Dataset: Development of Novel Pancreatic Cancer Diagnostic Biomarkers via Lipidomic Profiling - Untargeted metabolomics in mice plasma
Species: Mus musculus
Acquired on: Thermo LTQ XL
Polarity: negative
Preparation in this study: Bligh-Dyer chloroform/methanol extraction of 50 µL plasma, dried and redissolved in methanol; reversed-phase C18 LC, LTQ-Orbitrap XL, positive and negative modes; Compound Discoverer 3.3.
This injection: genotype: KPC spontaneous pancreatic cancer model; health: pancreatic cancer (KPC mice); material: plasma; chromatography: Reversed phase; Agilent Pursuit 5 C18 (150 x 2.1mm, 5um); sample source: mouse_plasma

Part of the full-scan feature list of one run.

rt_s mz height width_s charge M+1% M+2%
886 313.3 2.5e4 22 - - -
886 243.2 2.4e4 59 - - -
891 452.9 2.8e4 39 - - -
891 115.3 2.7e4 26 - - -
920 229.1 2.2e4 28 - - -
928 187.0 1.8e4 6 - - -
934 115.3 3.5e4 36 - - -
934 173.1 2.7e4 22 - - -
934 271.2 2.4e4 24 - - -
939 452.9 2.7e4 24 - - -
939 299.3 2.7e4 54 - - -
941 229.1 2.5e4 21 - - -
949 243.2 2.1e4 13 - - -
958 452.9 2.4e4 6 - - -
960 187.0 2.2e4 26 - - -
960 243.2 2.2e4 8 - - -
960 271.2 2.1e4 14 - - -
971 285.2 2.4e4 5 - - -
972 452.9 2.0e4 7 - - -
979 173.1 2.9e4 25 - - -
983 299.3 2.6e4 43 - - -
990 257.2 2.6e4 33 - - -
990 285.2 2.6e4 18 - - -
997 243.0 2.4e4 22 - - -
997 187.0 2.4e4 14 - - -
997 243.2 2.3e4 8 - - -
998 115.3 2.6e4 6 - - -
1012 115.3 3.1e4 13 - - -
1022 139.0 1.2e5 38 - - -
1026 97.0 3.8e4 36 - - -
1026 115.3 2.7e4 8 - - -
1035 219.0 3.0e4 14 - - -
1050 249.0 1.2e6 17 - - -
1050 316.9 7.3e5 16 - - -
1050 384.9 2.9e5 16 - - -
1050 129.0 1.2e5 16 - - -
1050 238.9 8.9e4 36 - - -
1050 306.9 8.9e4 21 - - -
1050 130.0 6.0e4 19 - - -
1050 159.0 5.2e4 12 - - -
1051 111.0 4.8e4 7 - - -
1055 113.0 1.9e6 18 - - -
1055 181.0 6.2e5 16 - - -
1055 155.0 3.4e5 15 - - -
1055 452.9 1.3e5 15 - - -
1056 378.9 1.4e5 12 - - -
1057 227.0 2.2e5 14 - - -
1057 310.9 2.0e5 15 - - -
1057 295.0 1.1e5 10 - - -
1057 103.0 7.7e4 55 - - -
1057 269.0 6.7e4 6 - - -
1058 159.0 3.0e5 6 - - -
1061 242.9 4.2e5 20 - - -
1065 175.0 1.5e6 15 - - -
1065 159.0 4.5e5 8 1 13 -
1065 304.9 4.0e5 7 - - -
1065 288.9 2.7e5 7 - - -
1065 189.0 2.6e5 11 - - -
1065 161.0 2.6e5 11 - - -
1065 262.9 1.2e5 7 - - -
1065 164.9 1.1e5 18 - - -
1065 173.0 8.5e4 15 - - -
1065 145.0 7.9e4 5 - - -
1065 139.0 6.5e4 40 - - -
1065 147.0 6.5e4 9 - - -
1065 278.9 6.0e4 5 - - -
1065 131.0 5.9e4 5 - - -
1081 229.0 3.1e4 21 - - -
1103 147.0 2.6e4 23 - - -
1106 229.0 3.2e4 8 - - -
1112 378.9 3.2e4 6 - - -
1130 254.9 2.8e4 7 - - -
1153 147.0 3.0e4 68 - - -
1160 219.0 2.9e4 12 - - -
1170 219.0 2.8e4 6 - - -
1174 254.9 2.9e4 39 - - -
1184 219.0 2.9e4 19 - - -
